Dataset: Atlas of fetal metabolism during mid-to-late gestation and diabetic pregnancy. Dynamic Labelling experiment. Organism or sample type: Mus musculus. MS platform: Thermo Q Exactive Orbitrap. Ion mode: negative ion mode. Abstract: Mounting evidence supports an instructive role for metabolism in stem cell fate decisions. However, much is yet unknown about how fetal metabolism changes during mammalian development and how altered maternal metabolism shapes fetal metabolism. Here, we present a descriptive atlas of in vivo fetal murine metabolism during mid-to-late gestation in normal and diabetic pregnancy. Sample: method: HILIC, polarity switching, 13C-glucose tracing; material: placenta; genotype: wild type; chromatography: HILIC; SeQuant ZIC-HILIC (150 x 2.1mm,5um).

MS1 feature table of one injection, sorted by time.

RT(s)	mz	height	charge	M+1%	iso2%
479	635.1192	8.4e4	-	-	-
479	650.0343	7.5e4	-	-	-
479	341.1072	7.4e4	-	-	-
479	243.0472	6.1e4	-	-	-
479	102.0262	5.6e4	-	-	-
479	651.0930	5.2e4	-	-	-
479	275.0429	4.6e4	-	-	-
479	588.0728	4.0e4	-	-	-
479	80.0102	3.7e4	-	-	-
479	151.5190	3.3e4	-	-	-
479	132.9218	2.3e4	-	-	-
479	404.1023	2.2e4	-	-	-
479	187.0961	2.1e4	-	-	-
479	175.0607	1.9e4	-	-	-
479	144.1014	1.3e4	-	-	-
482	258.0372	2.1e5	-	-	-
482	217.9588	1.1e5	-	-	-
482	396.1127	8.1e4	-	-	-
482	283.9307	6.9e4	-	-	-
482	122.0231	5.8e4	-	-	-
482	785.0456	5.7e4	-	-	-
482	299.9045	4.7e4	-	-	-
482	306.0655	3.6e4	-	-	-
482	337.0763	3.2e4	-	-	-
482	317.1088	2.3e4	-	-	-
482	281.0865	2.1e4	-	-	-
482	308.0705	1.4e4	-	-	-
482	269.2474	1.3e4	-	-	-
486	217.9876	1.6e5	-	-	-
486	260.0876	1.6e5	-	-	-
486	103.0385	1.6e5	-	-	-
486	201.9847	1.2e5	-	-	-
486	444.0297	1.0e5	-	-	-
486	466.0113	1.0e5	-	-	-
486	769.0722	9.4e4	1	27	-
486	263.9408	9.4e4	-	-	-
486	140.0147	9.0e4	-	-	-
486	279.9147	9.0e4	-	-	-
486	295.9651	8.2e4	-	-	-
486	251.0023	7.6e4	-	-	-
